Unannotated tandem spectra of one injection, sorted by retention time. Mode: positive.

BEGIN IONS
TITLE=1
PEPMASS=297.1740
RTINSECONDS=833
81.0708 38
91.0533 10
93.0707 39
105.0704 32
107.0851 34
109.0999 11
123.1188 22
131.0860 100
132.0904 10
133.1006 27
151.1132 77
171.1188 13
199.1108 11
279.1695 9
END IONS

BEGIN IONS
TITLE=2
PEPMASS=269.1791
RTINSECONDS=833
81.0703 26
95.0858 8
105.0700 100
106.0745 7
107.0861 11
109.0659 6
123.1178 20
131.0867 23
143.0856 12
151.1111 14
157.1019 8
169.0988 9
195.1197 8
209.1304 8
END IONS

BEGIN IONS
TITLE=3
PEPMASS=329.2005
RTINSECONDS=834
81.0694 27
93.0713 18
95.0855 22
105.0700 100
119.0505 26
119.0866 30
123.1173 46
131.0858 99
133.1017 19
149.1333 31
151.1122 71
201.0923 20
251.1790 22
269.1903 89
END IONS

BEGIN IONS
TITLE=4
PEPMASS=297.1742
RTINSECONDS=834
81.0705 58
91.0547 16
93.0706 47
105.0705 34
107.0860 37
109.1007 17
119.0503 11
123.1165 27
131.0862 100
132.0905 13
133.1031 23
151.1118 86
152.1133 13
171.1174 16
END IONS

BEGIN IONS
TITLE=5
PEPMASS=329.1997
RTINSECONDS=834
81.0706 22
93.0706 19
95.0876 20
105.0708 91
107.0859 20
119.0504 23
119.0860 27
121.0649 18
123.1177 43
131.0865 100
149.1322 34
151.1125 68
251.1792 19
269.1910 85
END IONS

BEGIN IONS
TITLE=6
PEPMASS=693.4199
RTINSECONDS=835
149.1335 15
209.1546 5
219.1338 6
269.1907 43
270.1940 6
297.1853 99
298.1886 20
301.2183 9
329.2109 100
330.2184 18
347.2307 10
569.3871 7
597.4034 7
625.4137 5
END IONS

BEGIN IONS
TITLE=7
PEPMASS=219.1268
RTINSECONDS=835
91.0555 18
105.0695 21
116.0633 8
117.0668 10
119.1045 6
131.0853 100
144.0902 9
158.0996 4
159.1201 17
END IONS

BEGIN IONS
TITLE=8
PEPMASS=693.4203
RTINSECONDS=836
149.1322 15
209.1534 5
219.1355 9
269.1895 39
270.1999 6
297.1864 70
298.1876 15
301.2184 9
329.2101 100
330.2167 26
347.2207 14
347.2607 7
597.3948 6
625.4069 6
END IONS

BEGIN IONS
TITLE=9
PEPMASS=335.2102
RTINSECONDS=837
91.0543 24
95.0860 41
97.1005 34
105.0694 25
109.1038 22
119.0857 79
131.0870 37
133.1022 73
145.1033 34
147.1177 60
159.1170 24
215.1816 28
271.2061 23
289.2162 100
END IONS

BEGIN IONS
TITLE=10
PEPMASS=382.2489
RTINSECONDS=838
105.0705 17
119.0872 19
131.0863 42
133.1021 15
145.1019 17
149.1315 32
151.1120 18
219.1422 14
251.1770 15
269.1912 100
270.1937 22
279.1725 16
297.1864 69
298.1881 17
END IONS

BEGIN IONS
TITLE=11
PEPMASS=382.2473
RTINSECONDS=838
105.0701 16
119.0872 17
131.0885 28
145.0986 11
149.1327 21
151.1100 19
219.1391 14
251.1797 14
269.1910 100
270.1954 18
279.1774 12
297.1835 45
301.2095 11
319.2263 20
END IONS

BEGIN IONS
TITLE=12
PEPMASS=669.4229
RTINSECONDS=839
133.1039 2
243.2115 2
271.2069 3
272.2207 2
285.1870 3
289.2171 24
290.2167 8
299.1912 2
315.1932 5
317.2105 100
318.2159 28
329.1924 2
335.2219 20
336.2295 6
END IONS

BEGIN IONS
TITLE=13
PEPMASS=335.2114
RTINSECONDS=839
91.0543 24
93.0699 19
95.0846 27
97.1027 21
105.0691 19
119.0866 74
131.0860 27
133.1008 100
145.1001 21
147.1185 43
173.1332 25
207.1383 19
271.2045 19
289.2149 97
END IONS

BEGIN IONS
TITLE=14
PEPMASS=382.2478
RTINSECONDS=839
105.0690 20
119.0860 18
131.0864 42
133.1027 18
145.1020 20
149.1331 30
151.1120 21
251.1805 18
269.1898 100
270.1941 20
287.2051 13
297.1869 59
301.2146 16
319.2265 45
END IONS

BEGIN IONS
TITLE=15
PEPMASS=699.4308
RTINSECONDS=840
271.2058 7
289.2159 27
301.2165 13
315.1964 23
317.2129 52
318.2080 9
319.2276 34
320.2307 9
329.2122 18
335.2197 18
347.2216 100
348.2223 26
365.2316 37
366.2381 13
END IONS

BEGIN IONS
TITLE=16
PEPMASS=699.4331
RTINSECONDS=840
269.1933 10
289.2128 25
290.2237 15
301.2216 15
315.1971 23
317.2141 100
318.2099 17
319.2290 22
329.2062 13
335.2232 23
347.2220 100
348.2348 30
365.2330 54
366.2316 22
END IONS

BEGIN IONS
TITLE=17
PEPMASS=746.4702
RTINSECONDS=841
297.1838 8
301.2176 7
319.2306 3
329.2101 46
330.2139 12
345.2124 4
347.2209 100
348.2222 20
362.2362 4
364.2483 10
365.2316 56
366.2379 15
382.2590 60
383.2605 16
END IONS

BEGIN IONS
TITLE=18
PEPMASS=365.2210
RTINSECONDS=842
109.1002 39
119.0853 27
131.0855 44
133.1000 27
145.1018 80
161.0956 26
213.1665 27
241.1976 48
259.2083 51
269.1901 80
287.2045 100
288.2008 36
301.2187 78
319.2290 29
END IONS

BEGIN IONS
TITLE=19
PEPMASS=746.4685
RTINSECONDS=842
287.2065 5
297.1827 5
301.2211 8
319.2343 7
329.2140 28
330.2167 5
347.2220 100
348.2240 26
349.2285 4
364.2487 13
365.2328 90
366.2298 15
382.2590 72
383.2633 18
END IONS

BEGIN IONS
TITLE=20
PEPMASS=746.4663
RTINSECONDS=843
297.1884 4
301.2157 5
319.2248 9
329.2113 29
330.2172 7
333.2109 5
347.2230 92
348.2254 20
364.2496 7
365.2332 100
366.2348 19
367.2436 4
382.2580 61
383.2682 12
END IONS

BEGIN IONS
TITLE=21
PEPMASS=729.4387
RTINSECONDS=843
287.1989 13
288.2315 4
301.2175 18
319.2300 27
320.2355 8
329.2140 6
333.2041 8
347.2218 86
348.2280 18
349.2253 4
351.2119 4
365.2350 100
366.2359 19
367.2366 5
END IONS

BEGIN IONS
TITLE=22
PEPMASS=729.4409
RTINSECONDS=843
287.2017 12
288.2043 3
301.2143 16
302.2137 6
319.2270 30
320.2364 7
329.2046 5
333.2114 7
347.2214 71
348.2269 16
351.2233 5
365.2327 100
366.2378 24
367.2484 3
END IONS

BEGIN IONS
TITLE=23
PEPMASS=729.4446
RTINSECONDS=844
269.1849 4
287.2066 10
301.2152 24
302.2201 6
305.2238 4
319.2313 20
320.2419 4
333.2120 6
347.2224 59
348.2242 18
351.2173 4
363.2155 3
365.2331 100
366.2334 24
END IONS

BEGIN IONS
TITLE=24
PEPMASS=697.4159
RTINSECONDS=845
219.1371 8
287.2016 17
301.2172 18
315.1984 52
316.2060 15
317.2094 10
319.2263 27
333.2048 20
347.2213 74
348.2282 13
349.2323 6
351.2179 7
365.2333 100
366.2350 21
END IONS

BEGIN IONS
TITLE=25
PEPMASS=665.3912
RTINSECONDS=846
175.1482 8
176.1575 1
219.1393 13
220.1393 2
241.1921 2
269.1915 2
287.2047 15
288.2003 3
315.1960 100
316.1993 24
317.2062 4
333.2081 27
334.2114 5
335.2223 1
END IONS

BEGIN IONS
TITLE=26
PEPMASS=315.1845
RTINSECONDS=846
81.0702 35
91.0543 21
95.0865 46
105.0702 44
107.0847 29
117.0730 53
119.0851 32
131.0878 100
133.1017 48
145.1009 64
147.1174 25
159.1164 23
173.1336 90
187.1478 59
END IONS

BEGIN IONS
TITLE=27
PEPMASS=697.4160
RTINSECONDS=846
219.1382 7
287.2034 16
301.2167 26
315.1949 52
316.2009 13
319.2271 31
320.2294 7
329.2175 6
333.2091 23
334.2084 9
347.2237 80
348.2275 20
365.2327 100
366.2372 22
END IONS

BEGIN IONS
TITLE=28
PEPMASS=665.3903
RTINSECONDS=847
175.1495 5
219.1397 13
220.1423 2
287.2016 13
288.2069 2
315.1963 100
316.1994 22
317.2035 2
333.2069 26
334.2092 6
END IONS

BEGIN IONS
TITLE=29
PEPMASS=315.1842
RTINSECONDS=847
81.0700 14
91.0544 16
95.0847 31
105.0699 34
107.0874 27
117.0713 37
119.0868 44
131.0856 100
133.1022 48
145.1010 52
147.1169 20
159.1165 19
173.1334 73
187.1500 33
END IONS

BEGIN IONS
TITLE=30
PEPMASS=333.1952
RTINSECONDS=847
105.0708 53
107.0863 28
117.0714 25
119.0862 56
131.0866 68
133.1013 100
145.1017 69
147.1193 29
159.1176 28
173.1351 98
175.1472 37
187.1466 31
219.1395 54
287.2031 44
END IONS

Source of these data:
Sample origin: Eremophila pungens
Mass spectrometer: micrOTOF-Q II
Preparation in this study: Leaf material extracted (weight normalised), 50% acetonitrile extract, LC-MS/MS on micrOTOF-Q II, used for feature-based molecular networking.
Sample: material: leaf extract; setting: eremean; phylogenetic clade: h12
Data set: Plant tribe Myoporeae: 291 species and subspecies
